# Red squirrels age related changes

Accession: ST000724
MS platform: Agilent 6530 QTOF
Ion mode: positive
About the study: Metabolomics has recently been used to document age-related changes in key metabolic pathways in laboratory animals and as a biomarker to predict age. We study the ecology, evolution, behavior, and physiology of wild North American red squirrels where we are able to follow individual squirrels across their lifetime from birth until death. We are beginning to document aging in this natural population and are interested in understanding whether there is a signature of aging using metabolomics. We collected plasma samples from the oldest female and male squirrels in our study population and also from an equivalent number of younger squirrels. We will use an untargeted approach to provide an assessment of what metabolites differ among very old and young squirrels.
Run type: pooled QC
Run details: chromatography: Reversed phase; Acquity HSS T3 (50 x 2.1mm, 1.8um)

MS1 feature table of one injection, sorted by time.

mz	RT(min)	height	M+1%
836.033	24.35	3.9e3	76
430.747	24.35	3.3e3	47
444.758	24.35	2.7e3	-
847.535	24.35	2.5e3	89
739.572	24.35	9.1e3	-
435.770	24.35	5.0e3	54
378.272	24.35	3.9e3	40
838.548	24.35	2.9e3	106
890.519	24.35	2.5e3	-
787.521	24.35	2.4e3	-
817.550	24.36	4.8e3	61
432.753	24.36	4.5e3	33
704.567	24.36	2.7e3	-
478.330	24.37	1.3e4	32
811.564	24.37	6.6e3	-
815.043	24.37	5.9e3	59
823.532	24.37	5.8e3	76
591.262	24.37	5.3e3	45
361.168	24.38	5.7e3	-
363.166	24.38	2.4e3	-
811.026	24.39	7.5e3	52
790.564	24.39	3.5e3	-
812.023	24.40	3.5e3	-
720.553	24.40	2.5e3	50
740.526	24.42	4.1e3	44
790.046	24.42	3.7e3	-
798.533	24.42	2.4e3	-
833.586	24.50	1.4e4	-
716.522	24.50	8.2e3	43
787.028	24.50	6.5e3	91
799.035	24.50	2.6e3	102
478.330	24.50	1.1e4	27
790.545	24.50	7.0e3	50
407.748	24.50	5.1e3	48
591.263	24.50	4.6e3	40
854.567	24.50	4.1e3	59
790.038	24.50	3.8e3	-
381.351	24.50	3.7e3	38
406.748	24.50	3.4e3	58
420.258	24.50	3.4e3	-
756.558	24.50	2.9e3	-
793.040	24.50	2.6e3	-
408.748	24.50	2.4e3	64
769.561	24.50	2.3e3	100
754.573	24.51	5.1e3	54
410.763	24.51	3.5e3	52
802.550	24.52	1.1e4	107
84.960	24.52	7.7e3	-
814.565	24.52	5.4e3	-
812.034	24.52	4.9e3	-
806.056	24.52	4.3e3	-
743.604	24.52	3.4e3	48
184.985	24.53	1.1e4	-
820.583	24.53	7.4e3	61
432.756	24.53	3.9e3	-
431.755	24.53	2.5e3	61
827.558	24.54	7.8e3	104
772.581	24.54	7.2e3	50
361.168	24.54	4.9e3	23
836.546	24.54	4.0e3	99
433.758	24.54	2.4e3	46
730.574	24.55	3.8e3	57
768.578	24.55	1.3e4	43
815.559	24.55	7.6e3	102
790.562	24.55	5.1e3	-
824.543	24.55	4.8e3	72
819.066	24.55	2.9e3	92
791.047	24.55	2.7e3	-
812.548	24.62	1.0e4	71
504.345	24.63	1.1e4	32
764.526	24.63	6.6e3	43
337.168	24.63	6.2e3	-
617.278	24.63	5.2e3	40
805.059	24.63	3.9e3	-
429.372	24.63	3.8e3	-
783.046	24.63	3.1e3	-
339.166	24.63	2.8e3	30
430.380	24.64	9.7e3	-
420.756	24.64	5.3e3	55
748.535	24.64	5.3e3	43
859.603	24.64	4.6e3	-
419.756	24.64	3.3e3	-
421.756	24.64	2.8e3	-
749.529	24.64	2.6e3	-
868.540	24.64	2.4e3	64
182.972	24.64	2.4e3	-
84.960	24.65	1.4e4	-
168.982	24.65	1.2e4	19
385.280	24.65	7.8e3	19
145.955	24.65	7.6e3	-
186.981	24.65	6.5e3	16
99.969	24.65	5.9e3	-
777.067	24.65	5.4e3	102
842.565	24.65	5.3e3	60
140.995	24.65	5.3e3	-
127.958	24.65	3.8e3	-
886.510	24.65	3.0e3	50
101.965	24.65	2.6e3	-
141.959	24.65	5.4e3	-
381.351	24.65	3.5e3	37
433.267	24.65	3.1e3	36
824.555	24.65	3.0e3	-
173.962	24.65	2.8e3	-
778.555	24.65	2.7e3	-
826.556	24.65	2.7e3	-
405.768	24.65	2.6e3	-
142.989	24.65	2.5e3	-
423.769	24.66	7.5e3	51
478.332	24.66	4.8e3	-
816.558	24.66	4.8e3	-
798.053	24.66	2.9e3	56
823.577	24.66	2.7e3	-
754.588	24.68	1.2e4	-
858.598	24.68	8.0e3	-
591.264	24.68	6.2e3	44
833.575	24.68	3.2e3	-
819.063	24.69	3.9e3	-
718.574	24.69	3.8e3	58
789.563	24.70	6.7e3	-
925.515	24.70	3.3e3	73
791.571	24.70	4.7e3	-
832.059	24.70	2.4e3	-
724.528	24.73	1.3e4	46
417.770	24.74	6.5e3	49
726.542	24.74	4.8e3	39
436.776	24.74	3.9e3	51
816.573	24.75	7.3e3	53
822.588	24.75	7.2e3	58
814.578	24.75	4.4e3	83
819.048	24.75	3.4e3	-
813.052	24.75	3.2e3	-
823.059	24.75	3.0e3	-
833.058	24.75	2.6e3	-
829.579	24.75	2.5e3	-
386.762	24.75	3.8e3	47
764.553	24.75	3.2e3	55
829.589	24.75	2.9e3	-
643.295	24.75	2.5e3	42
424.777	24.76	1.3e4	48
84.960	24.76	1.1e4	-
750.544	24.76	5.0e3	-
820.059	24.76	3.6e3	64
605.278	24.76	3.5e3	43
530.359	24.76	3.1e3	34
101.965	24.76	2.7e3	-
116.986	24.76	2.6e3	-
830.068	24.76	2.3e3	-
182.970	24.76	2.3e3	-
337.167	24.77	4.8e3	21
492.346	24.77	4.8e3	33
791.563	24.77	4.5e3	-
776.572	24.77	3.4e3	-
814.057	24.77	2.9e3	-
414.755	24.77	2.4e3	-
800.562	24.78	4.2e3	63
808.044	24.78	2.3e3	-
798.056	24.79	6.7e3	-
730.539	24.79	3.0e3	-
433.766	24.79	3.0e3	-
817.065	24.80	4.3e3	-
825.557	24.80	3.4e3	-
803.556	24.81	1.3e4	98
813.585	24.81	6.2e3	-
813.042	24.81	5.1e3	67
420.756	24.82	1.1e4	50
506.362	24.82	5.1e3	25
619.295	24.82	4.0e3	47
419.757	24.82	3.0e3	47
433.266	24.82	2.5e3	-
421.756	24.83	5.4e3	42
805.062	24.83	4.3e3	-
814.566	24.83	3.7e3	53
826.054	24.83	2.5e3	-
742.542	24.84	1.4e4	52
796.063	24.84	3.5e3	-
790.571	24.85	1.4e4	-
791.567	24.85	1.4e4	-
403.774	24.85	3.3e3	50
792.057	24.86	7.6e3	42
759.606	24.86	5.5e3	-
800.558	24.86	4.5e3	93
795.059	24.86	3.1e3	-
840.582	24.86	2.5e3	76
818.605	24.86	1.3e4	57
750.545	24.86	1.0e4	49
767.579	24.86	4.3e3	-
771.576	24.91	5.8e3	93
776.562	24.91	3.7e3	-
788.547	24.92	1.0e4	72
766.573	24.92	7.3e3	-
781.058	24.92	5.4e3	36
591.263	24.92	5.4e3	42
718.539	24.92	5.0e3	43
391.779	24.92	2.4e3	54
777.609	24.92	2.3e3	-
339.183	24.93	9.1e3	22
421.267	24.93	5.2e3	-
407.756	24.93	4.5e3	43
702.543	24.93	3.3e3	52
788.042	24.93	2.9e3	-
726.543	24.94	5.1e3	50
800.593	24.94	4.2e3	-
758.577	24.95	8.4e3	45
802.571	24.95	4.3e3	69
734.611	24.95	3.5e3	-
808.065	24.95	2.9e3	-
817.063	24.96	6.7e3	38
733.619	24.96	6.7e3	-
140.995	24.96	6.7e3	-
127.957	24.96	4.4e3	-
797.063	24.96	4.2e3	24
173.961	24.96	4.0e3	-
826.054	24.96	3.7e3	66
116.986	24.96	3.2e3	-
806.056	24.96	2.6e3	-
738.542	24.96	4.5e3	52
101.965	24.96	3.2e3	-
820.074	24.96	3.2e3	-
828.565	24.96	2.4e3	74
425.768	24.97	6.8e3	51
842.566	24.97	3.8e3	88
426.766	24.97	3.6e3	53
416.780	24.98	1.2e4	51
748.584	24.98	7.7e3	-
853.571	24.98	6.1e3	109
834.074	24.98	5.7e3	-
385.165	24.98	2.8e3	32
863.056	24.98	2.8e3	96
446.766	24.98	2.7e3	54
506.361	24.99	9.3e3	35
141.959	24.99	7.5e3	-
838.606	24.99	5.9e3	-
619.293	24.99	4.3e3	48
445.763	24.99	4.3e3	68
99.969	25.00	7.7e3	-
756.584	25.00	4.4e3	-
182.968	25.00	3.2e3	-
167.011	25.00	2.4e3	-
752.559	25.01	1.2e4	47
145.954	25.01	9.2e3	10
814.559	25.01	8.2e3	58
844.571	25.01	3.9e3	-
732.585	25.01	3.3e3	-
142.990	25.01	2.8e3	-
769.598	25.01	2.8e3	-
822.597	25.01	1.0e4	54
820.583	25.01	9.9e3	65
504.347	25.01	6.2e3	31
860.610	25.01	5.0e3	-
767.603	25.01	4.8e3	-
830.572	25.01	4.8e3	55
413.775	25.01	4.2e3	34
841.567	25.01	3.0e3	98
750.549	25.01	2.8e3	-
801.598	25.01	2.7e3	-
504.343	25.02	7.6e3	26
806.071	25.02	4.6e3	-
821.071	25.02	3.8e3	78
810.075	25.02	3.6e3	-
434.273	25.02	2.6e3	-
815.059	25.02	2.5e3	57
829.570	25.03	7.1e3	96
818.071	25.03	6.7e3	44
826.562	25.03	4.3e3	80
433.763	25.03	3.0e3	-
839.061	25.04	3.4e3	111
361.167	25.04	3.1e3	24
768.556	25.10	1.0e4	56
798.597	25.21	1.3e4	51
726.544	25.21	1.1e4	50
815.058	25.21	7.1e3	83
785.050	25.21	2.5e3	53
766.539	25.21	6.7e3	51
817.576	25.21	6.4e3	83
748.539	25.21	2.7e3	38
421.765	25.22	6.8e3	50
888.530	25.22	2.9e3	-
506.361	25.23	1.4e4	-
782.591	25.23	1.1e4	58
720.590	25.23	1.1e4	46
424.777	25.23	7.7e3	51
820.591	25.23	6.6e3	-
420.764	25.23	4.2e3	57
840.613	25.23	3.6e3	-
840.066	25.23	2.8e3	-
830.581	25.24	5.8e3	82
807.579	25.24	4.0e3	-
804.576	25.24	4.0e3	-
826.572	25.24	3.4e3	97
422.764	25.24	3.4e3	48
746.581	25.24	2.6e3	-
337.168	25.25	7.2e3	-
437.785	25.25	5.5e3	63
434.275	25.25	4.6e3	-
742.571	25.25	3.3e3	42
834.078	25.25	3.2e3	-
849.607	25.25	2.6e3	-
795.594	25.26	4.2e3	-
834.085	25.26	3.1e3	-
829.572	25.26	2.6e3	59
766.556	25.26	4.9e3	-
827.573	25.26	4.6e3	-
783.586	25.26	4.4e3	-
870.562	25.26	3.7e3	-
761.593	25.26	3.2e3	-
799.582	25.27	6.4e3	65
800.069	25.27	3.8e3	-
780.574	25.28	5.5e3	59
810.066	25.28	5.0e3	-
816.605	25.28	4.6e3	-
492.346	25.28	3.6e3	40
803.079	25.28	3.4e3	86
798.084	25.28	2.6e3	-
406.777	25.29	1.1e4	50
819.079	25.29	6.4e3	40
802.592	25.29	4.7e3	-
339.175	25.29	4.4e3	-
816.075	25.29	3.2e3	-
828.572	25.30	3.8e3	74
832.083	25.30	2.8e3	-
820.074	25.30	2.6e3	-
645.306	25.30	2.3e3	-
822.085	25.31	6.3e3	53
532.377	25.31	3.8e3	29
716.560	25.31	3.1e3	51
876.563	25.31	2.8e3	63
811.081	25.31	2.8e3	-
702.544	25.31	2.6e3	52
429.371	25.31	4.5e3	-
835.088	25.31	4.2e3	43
414.770	25.31	2.9e3	64
842.599	25.32	7.3e3	64
413.773	25.33	6.2e3	40
126.984	25.33	3.2e3	-
866.546	25.33	2.7e3	63
840.588	25.34	1.0e4	55
404.780	25.34	6.7e3	56
785.589	25.34	3.8e3	-
605.307	25.34	3.1e3	42
825.068	25.34	2.8e3	-
158.999	25.34	2.6e3	-
383.757	25.36	6.3e3	-
133.930	25.36	2.5e3	-
428.777	25.36	2.4e3	-
801.071	25.36	2.3e3	-
407.759	25.36	4.4e3	-
393.280	25.36	3.3e3	-
176.953	25.36	2.7e3	-
603.301	25.36	2.4e3	53
799.560	25.37	8.7e3	-
431.785	25.37	6.1e3	57
401.767	25.38	3.1e3	44
871.587	25.38	2.5e3	-
799.081	25.39	3.1e3	-
811.075	25.40	2.6e3	-
833.084	25.41	3.2e3	-
365.180	25.41	2.6e3	-
854.569	25.41	2.3e3	65
399.296	25.41	8.4e3	58
805.594	25.41	5.0e3	-
841.582	25.41	4.2e3	65
914.550	25.41	2.5e3	-
434.772	25.42	5.9e3	-
433.772	25.42	3.6e3	-
435.771	25.42	3.5e3	44
428.792	25.42	2.5e3	61
826.084	25.43	3.7e3	56
426.786	25.44	6.6e3	-
507.363	25.44	4.1e3	22
447.282	25.44	3.6e3	75
855.583	25.44	2.4e3	76
437.785	25.45	1.1e4	53
802.620	25.45	9.2e3	-
843.589	25.45	7.0e3	100
847.093	25.46	3.9e3	-
852.577	25.46	3.4e3	106
397.383	25.46	2.3e3	-
416.777	25.46	2.7e3	68
427.289	25.46	2.4e3	-
831.585	25.47	1.1e4	90
435.273	25.48	3.2e3	-
363.182	25.49	5.2e3	-
838.079	25.49	3.1e3	-
896.567	25.49	2.9e3	60
841.080	25.50	4.8e3	-
395.756	25.51	6.1e3	47
639.496	25.51	5.7e3	52
802.056	25.51	4.0e3	32
914.544	25.51	2.6e3	-
396.256	25.52	3.2e3	-
685.436	25.53	9.8e3	50
663.456	25.53	7.5e3	50
431.785	25.53	6.7e3	51
806.579	25.53	4.6e3	66
827.613	25.53	3.2e3	-
842.601	25.54	1.0e4	58
810.088	25.54	2.7e3	-
400.777	25.55	6.8e3	61
782.577	25.55	5.0e3	-
736.545	25.55	2.5e3	59
